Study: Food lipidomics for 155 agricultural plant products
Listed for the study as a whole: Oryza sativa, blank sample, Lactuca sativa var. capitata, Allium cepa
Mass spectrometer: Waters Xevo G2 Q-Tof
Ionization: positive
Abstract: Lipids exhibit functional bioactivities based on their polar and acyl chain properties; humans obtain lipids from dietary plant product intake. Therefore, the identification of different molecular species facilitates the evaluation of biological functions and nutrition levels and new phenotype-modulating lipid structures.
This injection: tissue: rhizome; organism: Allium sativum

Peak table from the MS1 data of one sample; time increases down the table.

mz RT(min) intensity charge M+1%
125.106 12.64 3.2e2 - -
128.112 12.65 2.8e2 - -
188.200 12.65 2.7e2 - -
155.119 12.68 3.5e2 - -
690.515 12.68 5.8e2 - -
151.123 12.68 3.3e2 - -
142.119 12.69 2.6e2 - -
171.150 12.69 4.8e2 - -
206.152 12.69 3.7e2 - -
188.962 12.70 5.1e2 - -
139.119 12.70 5.3e2 - -
391.290 12.70 4.8e2 - -
197.006 12.70 3.5e2 - -
129.103 12.71 3.0e2 - -
146.115 12.71 2.9e2 - -
183.142 12.71 2.9e2 - -
169.136 12.72 8.8e2 - -
207.158 12.72 3.9e2 - -
147.931 12.72 8.6e2 - -
690.503 12.72 3.6e2 - -
149.936 12.73 6.3e2 - -
139.125 12.74 3.8e2 - -
114.090 12.74 6.6e2 - -
391.268 12.74 3.9e2 - -
714.515 12.75 3.7e2 1 52
193.157 12.75 3.2e2 - -
391.280 12.76 4.5e2 - -
194.115 12.76 3.0e2 - -
217.104 12.77 2.5e2 - -
125.107 12.77 4.1e2 - -
170.133 12.78 7.8e2 - -
195.129 12.78 3.2e2 - -
169.134 12.78 6.0e2 - -
155.118 12.78 3.2e2 - -
183.146 12.79 2.6e2 - -
207.158 12.79 3.8e2 - -
149.024 12.80 3.0e2 - -
142.124 12.80 2.4e2 - -
149.932 12.80 9.1e2 - -
301.219 12.80 3.4e2 - -
690.500 12.80 3.1e2 - -
151.127 12.81 4.4e2 - -
697.472 12.81 2.8e2 - -
171.149 12.81 7.7e2 - -
207.162 12.81 2.5e2 - -
147.932 12.82 8.6e2 - -
183.151 12.82 2.4e2 - -
690.516 12.82 3.9e2 - -
714.512 12.83 3.8e2 - -
541.862 12.83 3.4e2 - -
199.168 12.83 3.0e2 - -
129.101 12.83 2.5e2 - -
758.563 12.84 5.2e2 - -
541.882 12.84 2.4e2 - -
149.930 12.84 7.8e2 - -
555.885 12.84 4.6e2 - -
149.027 12.85 2.7e2 - -
301.215 12.85 2.3e2 - -
171.134 12.85 4.8e2 - -
391.286 12.86 4.0e2 - -
169.133 12.87 8.5e2 - -
190.959 12.87 7.7e2 - -
690.494 12.87 3.4e2 - -
171.152 12.88 6.7e2 - -
151.120 12.88 2.4e2 - -
391.275 12.89 5.8e2 - -
234.058 12.89 3.0e2 - -
147.927 12.90 8.4e2 - -
149.932 12.90 8.3e2 - -
170.126 12.91 8.1e2 - -
673.471 12.91 3.2e2 - -
391.286 12.91 4.2e2 - -
200.059 12.92 3.0e2 - -
691.506 12.93 5.0e2 - -
155.118 12.94 2.4e2 - -
200.062 12.94 3.4e2 - -
170.129 12.95 7.6e2 - -
690.508 12.95 2.7e2 - -
149.932 12.96 6.7e2 - -
199.005 12.97 2.6e2 - -
147.932 12.97 8.4e2 - -
128.109 12.99 3.3e2 - -
149.023 13.03 3.4e2 - -
301.218 13.05 3.9e2 - -
219.095 13.07 2.3e2 - -
197.007 13.07 2.4e2 - -
186.041 13.08 8.3e2 - -
197.002 13.08 4.2e2 - -
139.050 13.10 2.6e2 - -
151.121 13.10 2.6e2 - -
200.060 13.11 4.0e2 - -
170.123 13.11 2.8e2 - -
251.182 13.12 2.7e2 - -
149.928 13.13 5.9e2 - -
197.002 13.13 4.6e2 - -
182.983 13.13 3.1e2 - -
219.168 13.14 2.4e2 - -
391.279 13.16 4.1e2 - -
188.958 13.16 8.6e2 - -
155.974 13.18 2.6e2 - -
170.127 13.18 8.3e2 - -
171.148 13.19 6.2e2 - -
200.067 13.19 2.8e2 - -
190.959 13.22 8.3e2 - -
146.981 13.22 5.7e2 - -
186.045 13.22 3.2e2 - -
144.984 13.24 7.7e2 - -
146.978 13.24 4.1e2 - -
197.003 13.25 5.0e2 - -
182.987 13.25 3.4e2 - -
215.026 13.29 2.9e2 - -
171.134 13.29 2.6e2 - -
171.150 13.30 8.1e2 - -
169.135 13.30 3.1e2 - -
279.100 13.31 2.6e2 - -
149.938 13.32 4.6e2 - -
149.933 13.35 6.1e2 - -
182.988 13.35 2.4e2 - -
251.183 13.36 2.6e2 - -
190.963 13.38 5.6e2 - -
170.130 13.38 8.3e2 - -
149.935 13.38 6.5e2 - -
171.134 13.40 3.0e2 - -
155.977 13.41 4.6e2 - -
103.955 13.41 3.7e2 - -
167.015 13.44 3.2e2 - -
197.003 13.45 7.1e2 - -
234.048 13.46 2.4e2 - -
190.960 13.48 6.8e2 - -
103.958 13.49 3.1e2 - -
170.127 13.50 4.4e2 - -
155.973 13.51 3.3e2 - -
142.124 13.52 2.8e2 - -
169.132 13.52 4.4e2 - -
151.123 13.52 2.4e2 - -
171.152 13.54 7.1e2 - -
215.027 13.54 2.3e2 - -
147.936 13.54 8.6e2 - -
151.095 13.54 2.8e2 - -
156.141 13.55 2.4e2 - -
196.995 13.55 2.7e2 - -
172.152 13.56 3.7e2 - -
155.974 13.56 2.8e2 - -
190.954 13.56 5.0e2 - -
142.123 13.56 2.7e2 - -
171.150 13.57 6.5e2 - -
215.022 13.60 3.6e2 - -
171.155 13.61 4.8e2 - -
170.131 13.61 5.9e2 - -
147.933 13.62 8.2e2 - -
146.982 13.62 6.7e2 - -
197.002 13.63 4.8e2 - -
190.960 13.63 6.9e2 - -
129.103 13.65 5.2e2 - -
279.099 13.66 4.9e2 - -
217.112 13.67 2.6e2 - -
183.152 13.68 3.5e2 - -
187.100 13.68 2.3e2 - -
190.959 13.69 6.7e2 - -
103.956 13.69 2.6e2 - -
207.159 13.70 3.1e2 - -
155.979 13.71 2.3e2 - -
188.958 13.71 7.0e2 - -
197.002 13.71 5.5e2 - -
149.933 13.72 8.6e2 - -
215.024 13.72 2.6e2 - -
146.981 13.74 5.6e2 - -
188.962 13.75 7.5e2 - -
171.148 13.75 7.6e2 - -
155.978 13.75 2.4e2 - -
197.000 13.76 3.0e2 - -
169.140 13.77 2.4e2 - -
149.929 13.78 6.8e2 - -
171.154 13.79 6.7e2 - -
103.958 13.79 2.4e2 - -
149.933 13.81 7.1e2 - -
196.995 13.82 4.0e2 - -
146.979 13.82 4.7e2 - -
171.144 13.82 4.4e2 - -
146.983 13.83 4.8e2 - -
188.946 13.84 3.6e2 - -
155.979 13.85 2.6e2 - -
197.004 13.86 5.4e2 - -
169.132 13.86 3.1e2 - -
155.970 13.86 2.4e2 - -
155.976 13.87 4.0e2 - -
171.152 13.88 8.9e2 - -
182.988 13.88 3.0e2 - -
225.144 13.89 3.2e2 - -
155.976 13.90 4.3e2 - -
215.022 13.90 3.1e2 - -
188.961 13.91 8.4e2 - -
146.982 13.91 5.4e2 - -
129.104 13.94 2.5e2 - -
170.130 13.94 5.6e2 - -
155.113 13.94 7.1e2 - -
190.961 13.96 8.4e2 - -
149.933 13.96 8.0e2 - -
391.285 13.97 3.3e2 - -
170.127 13.98 7.1e2 - -
190.956 13.98 5.0e2 - -
169.137 13.99 2.5e2 - -
253.178 13.99 3.2e2 - -
171.149 14.02 5.8e2 - -
197.004 14.03 3.5e2 - -
155.979 14.04 2.6e2 - -
144.983 14.05 7.5e2 - -
197.001 14.05 5.4e2 - -
155.975 14.05 3.4e2 - -
188.960 14.06 7.2e2 - -
149.027 14.09 2.4e2 - -
197.005 14.09 4.0e2 - -
144.984 14.10 8.3e2 - -
190.960 14.10 7.3e2 - -
196.994 14.12 4.3e2 - -
190.955 14.14 6.4e2 - -
170.132 14.14 3.9e2 - -
197.002 14.15 6.4e2 - -
128.112 14.15 2.5e2 - -
146.980 14.15 4.2e2 - -
170.129 14.16 6.9e2 - -
103.956 14.17 3.1e2 - -
188.957 14.17 7.2e2 - -
183.152 14.19 2.8e2 - -
149.932 14.20 9.3e2 - -
188.961 14.22 5.5e2 - -
170.133 14.22 5.0e2 - -
146.983 14.23 5.0e2 - -
171.151 14.23 8.5e2 - -
181.131 14.23 2.9e2 - -
170.131 14.24 4.6e2 - -
182.990 14.25 2.8e2 - -
215.026 14.25 2.4e2 - -
251.184 14.26 2.7e2 - -
190.954 14.27 5.3e2 - -
155.975 14.27 2.8e2 - -
197.002 14.28 3.9e2 - -
188.966 14.29 3.7e2 - -
190.961 14.30 5.2e2 - -
146.982 14.31 6.3e2 - -
147.932 14.32 8.4e2 - -
156.141 14.32 2.4e2 - -
188.958 14.35 5.7e2 - -
197.002 14.39 6.0e2 - -
170.128 14.39 4.6e2 - -
196.998 14.39 4.0e2 - -
146.980 14.40 3.4e2 - -
171.146 14.42 5.4e2 - -
169.134 14.42 2.3e2 - -
188.959 14.43 5.5e2 - -
170.130 14.46 5.1e2 - -
188.965 14.48 7.8e2 - -
